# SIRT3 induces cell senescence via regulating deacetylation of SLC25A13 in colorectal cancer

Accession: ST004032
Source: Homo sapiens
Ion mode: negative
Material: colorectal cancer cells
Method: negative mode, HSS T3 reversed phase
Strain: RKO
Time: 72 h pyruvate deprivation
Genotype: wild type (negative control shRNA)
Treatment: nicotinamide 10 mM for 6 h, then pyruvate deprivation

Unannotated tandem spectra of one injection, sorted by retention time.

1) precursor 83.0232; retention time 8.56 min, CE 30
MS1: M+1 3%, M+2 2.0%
mz        abundance
===================
66.9574   1
83.0232   100

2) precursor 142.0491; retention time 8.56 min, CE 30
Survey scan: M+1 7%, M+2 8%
mz        abundance
===================
67.0098   4
71.0483   5
85.0273   4
99.0429   9
99.0795   6
114.0541  7
142.0490  100

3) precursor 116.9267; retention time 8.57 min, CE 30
mz        abundance
===================
59.0119   1
73.0277   17
74.0230   1
90.0080   1
99.0069   2
99.9239   14
100.9242  2
116.9266  100

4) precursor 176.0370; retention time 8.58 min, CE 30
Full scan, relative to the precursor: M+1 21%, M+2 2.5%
mz        abundance
===================
61.9864   2
65.9967   1
78.9572   1
96.0070   1
98.0230   1
98.0592   100
99.0072   1
99.0625   4
99.9240   1
105.0436  2
106.0393  1
107.0231  1
133.0383  1
134.0341  5
134.0454  4
135.0179  1
141.8656  2
146.9590  1
147.9627  2
149.0336  4
149.0445  1
150.0288  1
150.0648  1
158.0440  1
162.0300  1
176.0344  17

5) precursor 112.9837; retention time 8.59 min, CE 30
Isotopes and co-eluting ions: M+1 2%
mz        abundance
===================
58.0279   1
68.9939   100
69.0328   7
71.0232   5
72.0072   5
85.0277   9
86.0226   5
96.0074   7
97.9292   1
112.9837  5

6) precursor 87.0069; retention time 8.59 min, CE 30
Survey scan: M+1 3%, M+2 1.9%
mz        abundance
===================
54.6873   2
56.8795   1
58.3664   2
59.0119   4
62.4104   2
67.6503   14
67.6544   11
78.6991   2
87.0069   100

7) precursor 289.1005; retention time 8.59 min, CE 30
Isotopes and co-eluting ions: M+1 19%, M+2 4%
mz        abundance
===================
79.9556   9
80.9633   100
87.0254   10
96.9671   12
103.9180  14
111.0797  9
112.8945  8
116.0486  18
121.9896  14
131.0152  18
156.0675  16
157.0751  39
171.0907  15
247.0134  16
289.0994  20

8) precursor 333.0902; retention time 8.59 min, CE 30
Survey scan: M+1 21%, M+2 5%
mz        abundance
===================
67.9486   43
74.0225   42
78.9572   69
89.8733   44
104.0335  97
114.0542  84
130.0853  63
157.0748  47
162.8369  58
171.0761  86
201.0667  74
201.0866  90
208.7937  47
221.8209  47
241.0637  53
315.0639  100

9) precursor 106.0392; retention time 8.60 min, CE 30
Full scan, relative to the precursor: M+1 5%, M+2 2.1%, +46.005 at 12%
mz        abundance
===================
64.0050   4
64.0175   11
65.0128   25
65.9967   11
79.0283   1
87.9234   1
106.0392  100

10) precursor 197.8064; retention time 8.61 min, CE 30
mz        abundance
===================
61.9866   7
74.0228   3
78.9170   1
85.0275   1
98.0227   1
100.0022  1
103.9184  19
122.8921  6
123.9003  5
123.9445  1
137.0951  1
141.9107  11
153.8979  4
154.0857  2
155.1059  3
160.8403  34
162.8373  84
169.9062  4
171.0650  1
197.8063  100

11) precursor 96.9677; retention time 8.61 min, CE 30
mz        abundance
===================
78.9572   100
79.9555   1
96.9678   17

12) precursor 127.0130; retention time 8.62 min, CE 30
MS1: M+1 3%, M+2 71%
mz        abundance
===================
58.0280   7
60.0050   5
82.0279   40
82.9942   10
83.0483   7
84.0437   19
85.0388   43
86.0227   13
121.9398  5
127.0130  100

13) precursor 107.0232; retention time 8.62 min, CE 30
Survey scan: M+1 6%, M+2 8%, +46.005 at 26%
mz        abundance
===================
64.0050   13
65.0127   100
65.9968   50
79.0280   1
90.0079   7
103.9185  1
107.0234  25

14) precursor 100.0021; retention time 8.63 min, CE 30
mz        abundance
===================
57.0329   35
58.0280   9
59.0121   15
71.0121   3
72.9913   45
73.0277   27
83.0121   3
100.0021  100

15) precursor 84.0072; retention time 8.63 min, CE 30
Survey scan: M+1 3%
mz        abundance
===================
56.9484   19
57.9915   100
68.9548   20
71.0286   20
84.0073   80

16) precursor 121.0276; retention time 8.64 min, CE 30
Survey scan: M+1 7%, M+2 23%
mz        abundance
===================
61.9865   1
66.0331   1
67.0283   1
70.0174   1
79.0283   2
82.0152   1
93.0326   1
94.0280   15
95.0232   1
108.0198  1
121.0276  100

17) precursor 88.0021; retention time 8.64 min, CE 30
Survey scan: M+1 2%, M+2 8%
mz        abundance
===================
59.0120   30
60.9044   14
60.9912   31
71.0120   100
88.0021   26

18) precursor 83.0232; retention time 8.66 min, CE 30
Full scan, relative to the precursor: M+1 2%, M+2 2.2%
mz        abundance
===================
82.9523   11
83.0232   100

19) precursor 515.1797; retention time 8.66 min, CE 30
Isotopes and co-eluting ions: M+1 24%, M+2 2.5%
mz        abundance
===================
74.0229   5
86.0227   3
99.0544   3
128.0334  21
143.0444  39
145.0596  1
146.0441  4
153.0649  1
160.0056  14
167.0443  3
177.0324  5
179.0442  9
185.0549  3
197.0551  2
210.0872  10
242.0773  2
254.0771  17
272.0875  21
288.0640  7
306.0752  100
307.0785  9

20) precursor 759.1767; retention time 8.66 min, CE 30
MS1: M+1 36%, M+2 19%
mz        abundance
===================
74.0228   11
86.0230   22
112.0022  13
128.0334  61
143.0444  54
160.0059  10
175.0165  12
179.0445  17
180.1125  12
197.0555  10
210.0874  23
224.1029  30
229.1335  40
254.0771  27
255.1145  6
258.0914  5
272.0877  100
298.1545  9
304.0597  69
306.0750  41
338.0468  35
342.1435  21
376.1319  27
410.1208  9
454.1105  22
681.1975  27
715.1857  9
759.1757  19

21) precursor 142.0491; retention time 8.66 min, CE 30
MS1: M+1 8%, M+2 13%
mz        abundance
===================
58.0281   4
69.0708   4
75.0065   4
91.1150   4
99.0430   14
114.0541  6
116.0240  4
142.0490  100

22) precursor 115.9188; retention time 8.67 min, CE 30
mz        abundance
===================
59.0121   4
65.0128   2
71.0316   1
71.0483   2
72.0435   4
73.0277   95
74.0229   12
88.0384   5
89.0126   5
90.0079   2
98.0228   4
99.0068   10
99.9239   84
104.0550  1
115.9189  100

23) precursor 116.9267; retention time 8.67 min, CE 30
mz        abundance
===================
59.0119   1
69.0954   1
72.0072   1
73.0277   17
74.0229   1
90.0079   1
99.0070   2
99.9239   14
100.9240  2
116.9267  100

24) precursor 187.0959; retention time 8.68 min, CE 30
mz        abundance
===================
59.0119   6
61.9866   15
84.0434   2
84.9368   2
97.0639   6
99.9239   27
99.9471   4
100.9316  4
115.9189  18
116.9267  11
123.0798  2
125.0953  100
125.8713  13
126.0987  7
129.0538  5
129.9343  2
133.0388  5
141.8662  77
142.9420  2
143.1057  2
143.9369  4
144.0802  13
157.8611  9
159.8770  47
160.0499  7
169.0853  5
175.9401  3
187.0959  80

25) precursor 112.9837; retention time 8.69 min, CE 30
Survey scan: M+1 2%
mz        abundance
===================
58.0280   1
68.9939   100
69.0328   8
71.0122   1
71.0232   5
72.0073   5
85.0278   7
86.0229   5
96.0071   5
112.9839  6

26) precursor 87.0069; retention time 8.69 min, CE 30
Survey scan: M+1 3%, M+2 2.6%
mz        abundance
===================
59.0120   8
67.6507   20
67.6547   7
87.0069   100

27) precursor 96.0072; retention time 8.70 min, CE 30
mz        abundance
===================
50.0020   2
68.0123   9
78.9572   100
96.0072   6

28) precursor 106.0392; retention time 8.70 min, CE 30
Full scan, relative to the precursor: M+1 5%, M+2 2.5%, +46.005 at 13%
mz        abundance
===================
64.0050   3
64.0175   11
65.0127   27
65.9967   9
79.0282   1
106.0392  100

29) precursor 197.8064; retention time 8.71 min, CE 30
mz        abundance
===================
61.9866   6
103.9184  16
122.8926  4
123.9001  3
137.0954  1
141.9106  8
153.8980  3
155.1059  1
160.8404  31
162.8374  84
169.9052  3
171.0658  1
197.8064  100

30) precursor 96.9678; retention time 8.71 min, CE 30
mz        abundance
===================
78.9572   100
79.9555   1
96.9678   17
